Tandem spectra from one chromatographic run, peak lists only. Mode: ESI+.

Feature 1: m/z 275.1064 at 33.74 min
105.0291 (100), 197.0490 (51)
257.1130 (43), 123.1571 (38)
56.9171 (22), 149.0611 (18)
95.0340 (14), 121.0871 (14)
135.0220 (13), 186.9901 (13)
219.1140 (12), 109.0880 (12)
81.1010 (11), 215.2220 (11)

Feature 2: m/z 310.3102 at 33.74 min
310.3091 (100), 101.0330 (94)
58.9361 (81), 97.0571 (48)
57.0210 (40), 265.2650 (26)
83.0150 (23), 69.0841 (22)
149.1020 (18), 275.2960 (18)
122.9770 (18), 85.0890 (15)
59.9521 (15), 293.2220 (13)

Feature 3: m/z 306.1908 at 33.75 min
98.9990 (100), 87.9680 (16)
54.9850 (13), 288.3010 (12)
112.9971 (11), 164.1660 (10)
73.0860 (9), 227.0361 (7)
70.9790 (7), 277.2160 (6)
253.1241 (6), 136.0970 (6)
245.9731 (5), 187.1511 (5)

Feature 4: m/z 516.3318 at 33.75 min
355.2230 (100), 119.0860 (87)
85.1141 (34), 327.1080 (29)
127.0791 (25), 415.4210 (20)
498.2661 (20), 499.1331 (16)
133.0970 (15), 481.1060 (15)
350.1580 (15), 88.9810 (14)
156.1551 (14), 428.1520 (14)

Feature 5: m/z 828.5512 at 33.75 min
184.0771 (100), 645.5000 (39)
769.5701 (13), 86.1141 (12)
146.8900 (6), 185.0740 (5)
623.6350 (3), 125.0570 (3)

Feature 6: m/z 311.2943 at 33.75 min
239.0271 (100), 221.0860 (90)
224.9940 (43), 73.0451 (24)
91.0161 (17), 57.0331 (13)
227.0170 (12), 97.0660 (8)
83.0440 (8), 68.9901 (8)
111.0650 (8), 109.0950 (7)
149.0300 (5), 71.0390 (5)

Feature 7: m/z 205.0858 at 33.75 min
149.9461 (100), 149.0531 (85)
54.9241 (78), 160.0190 (74)
188.0880 (72), 164.0150 (72)
122.0921 (62), 178.0850 (60)
132.9240 (57), 190.9350 (57)
146.0121 (51), 135.0760 (45)
97.0170 (40), 125.0811 (33)

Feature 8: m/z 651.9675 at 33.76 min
338.3791 (100), 633.7170 (33)
551.9490 (14), 356.4400 (9)
509.9760 (8), 583.9940 (5)
425.7930 (5), 467.8690 (4)
285.3170 (4), 524.7940 (4)
482.7521 (3), 266.1911 (3)
270.3000 (2), 383.9420 (2)

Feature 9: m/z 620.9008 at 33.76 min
266.3080 (100), 602.5891 (48)
412.7900 (29), 354.4150 (28)
511.8560 (28), 279.2780 (28)
538.9241 (26), 454.8250 (23)
284.3061 (19), 469.7750 (16)
278.2190 (12), 496.7200 (11)
265.3110 (11), 497.0720 (10)

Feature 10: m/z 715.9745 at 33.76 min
512.9870 (100), 428.7110 (99)
470.8751 (80), 580.9610 (67)
607.9741 (56), 358.7350 (46)
386.8551 (43), 442.9500 (38)
523.7960 (38), 443.6610 (35)
184.0980 (34), 495.7641 (32)
516.9221 (31), 544.9431 (31)

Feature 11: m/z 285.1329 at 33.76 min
268.9320 (100), 57.0191 (100)
143.0050 (82), 98.9630 (76)
141.9850 (71), 88.0571 (71)
144.0690 (70), 71.0591 (48)
62.8900 (44), 159.8861 (41)
123.0451 (40), 54.9411 (39)
69.0070 (36), 257.2190 (34)

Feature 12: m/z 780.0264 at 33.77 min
184.1230 (100), 597.5010 (98)
146.9821 (53), 721.5131 (46)
575.4980 (15), 86.0570 (11)
655.9570 (9), 596.0600 (8)
722.0891 (7), 598.0010 (7)
515.9290 (7), 472.9430 (6)
568.9910 (6), 487.5300 (6)

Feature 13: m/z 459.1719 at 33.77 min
383.4200 (100), 159.0060 (98)
300.1010 (80), 226.0110 (73)
240.1160 (63), 239.0340 (53)
149.0520 (50), 298.9601 (49)
224.9100 (44), 167.1080 (43)
225.2560 (39), 221.0080 (33)
221.9681 (32), 72.9990 (27)

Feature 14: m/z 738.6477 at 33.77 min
183.9780 (100), 185.0760 (25)
599.3521 (13), 186.0251 (10)
599.6570 (9), 681.5240 (7)
467.2751 (5), 313.2581 (5)
618.3391 (5), 508.5370 (4)
535.5400 (4), 70.9880 (3)
508.8520 (3), 722.6110 (3)

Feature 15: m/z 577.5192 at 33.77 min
83.0550 (100), 97.1191 (67)
81.0370 (63), 109.1251 (63)
265.1601 (52), 67.0560 (49)
69.0110 (45), 70.9380 (44)
85.0620 (36), 239.1720 (34)
121.1421 (34), 111.0930 (25)
123.1240 (21), 135.1270 (19)

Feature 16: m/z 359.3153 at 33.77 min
99.0971 (100), 100.0260 (35)
270.2160 (13), 54.9420 (8)
341.0610 (7), 56.9030 (7)
71.0191 (5), 226.0421 (5)
225.1260 (5), 80.9890 (5)
95.0741 (4), 85.0740 (3)
90.9710 (3), 109.1320 (3)

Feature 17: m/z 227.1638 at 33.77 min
54.9510 (100), 72.9691 (19)
209.0730 (4), 95.0270 (3)
68.9951 (3), 121.0510 (3)
56.9610 (2), 97.1160 (2)
109.0610 (2)

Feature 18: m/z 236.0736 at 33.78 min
218.9651 (100), 140.9530 (51)
95.0410 (43), 180.1680 (34)
56.9781 (29), 179.1561 (15)
58.0100 (12), 133.0991 (11)
103.9210 (10), 77.0130 (8)
102.1390 (7), 104.9991 (7)
135.1111 (6), 193.9750 (5)

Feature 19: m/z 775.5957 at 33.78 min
592.5800 (100), 315.3451 (100)
184.0741 (83), 775.6010 (67)
716.5850 (65), 146.9680 (61)
570.6061 (38), 86.0251 (24)
510.9780 (16), 185.1000 (11)
542.9650 (11), 426.8590 (10)
651.4951 (9), 578.8580 (8)

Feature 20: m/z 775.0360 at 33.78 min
315.3311 (100), 314.3920 (55)
184.0681 (15), 509.8781 (14)
577.9270 (12), 513.8600 (12)
715.0151 (11), 425.8350 (10)
541.9720 (10), 467.8911 (7)
605.0580 (6), 383.6530 (5)
482.8170 (5), 440.8270 (4)

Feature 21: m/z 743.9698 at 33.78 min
620.8610 (100), 511.8020 (85)
538.8280 (76), 496.8120 (75)
539.1810 (51), 412.8120 (51)
454.7640 (48), 427.8880 (33)
184.1340 (22), 578.8110 (21)
384.8000 (20), 469.7090 (20)
468.8350 (12), 399.7500 (12)

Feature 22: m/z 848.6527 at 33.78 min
184.0480 (100), 239.0690 (53)
221.1611 (35), 225.1700 (35)
299.0951 (28), 239.9540 (24)
148.9610 (22), 166.9851 (17)
295.1460 (16), 227.0801 (16)
241.0830 (16), 789.6221 (13)
300.0370 (12), 222.0081 (12)

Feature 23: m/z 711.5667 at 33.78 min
570.5931 (100), 599.5280 (56)
655.4490 (31), 543.5150 (10)
506.8500 (9), 422.8130 (7)
395.7030 (7), 343.0570 (7)
464.8331 (6), 380.9320 (5)
693.5701 (5), 570.2380 (4)
225.1351 (4), 68.9611 (4)

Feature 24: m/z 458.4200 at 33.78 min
127.0131 (100), 308.3460 (64)
203.0160 (58), 199.0760 (42)
181.0040 (40), 88.0990 (20)
153.0430 (17), 307.9200 (13)
56.9341 (12), 184.9580 (11)
402.2940 (10), 440.2900 (8)
164.9921 (8), 108.8620 (7)

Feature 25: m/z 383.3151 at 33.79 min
327.1710 (100), 56.9490 (22)
95.0280 (19), 355.7141 (17)
197.0360 (15), 71.0140 (13)
212.9931 (11), 109.0520 (9)
69.0560 (8), 67.0320 (7)
123.0810 (7), 80.9850 (7)
111.1030 (5), 83.1120 (5)

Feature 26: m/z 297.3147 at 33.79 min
227.0000 (100), 54.9071 (55)
56.9041 (40), 81.0850 (33)
69.0530 (33), 225.0641 (32)
282.9670 (26), 90.9990 (22)
83.0200 (21), 72.9940 (21)
70.9781 (21), 97.0050 (19)
225.9530 (15), 111.0830 (14)

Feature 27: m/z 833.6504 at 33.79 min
650.6160 (100), 184.0520 (67)
774.5991 (44), 833.6510 (28)
86.0880 (15), 185.0851 (13)
146.9280 (11), 186.0581 (9)
628.5820 (7), 649.6691 (5)
649.3580 (4), 773.4551 (2)
71.0760 (2)

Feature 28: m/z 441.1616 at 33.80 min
99.0610 (100), 352.1280 (38)
381.3980 (14), 158.9780 (11)
370.8920 (9), 265.2701 (8)
315.0261 (7), 95.0741 (6)
135.1230 (5), 398.9370 (5)
385.1340 (5), 111.0530 (4)
109.0940 (4), 199.0580 (4)

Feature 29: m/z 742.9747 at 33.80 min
184.1470 (100), 537.8701 (45)
510.9561 (38), 619.9160 (28)
469.1901 (15), 495.7780 (14)
577.8311 (13), 411.9980 (12)
426.8371 (11), 383.8721 (10)
454.0970 (10), 427.8941 (9)
468.6550 (7), 457.9951 (6)

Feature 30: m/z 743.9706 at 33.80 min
184.0211 (100), 621.8240 (29)
539.8571 (21), 512.8960 (14)
497.9271 (12), 511.7790 (8)
455.7530 (7), 470.8980 (6)
412.7231 (6), 579.9091 (5)
702.8401 (5), 620.8270 (5)
526.9111 (5), 603.5641 (4)

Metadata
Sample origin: Homo sapiens
MS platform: Orbitrap Eclipse
Material: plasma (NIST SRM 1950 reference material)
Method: MS/MS in quadrupole linear ion trap
Project: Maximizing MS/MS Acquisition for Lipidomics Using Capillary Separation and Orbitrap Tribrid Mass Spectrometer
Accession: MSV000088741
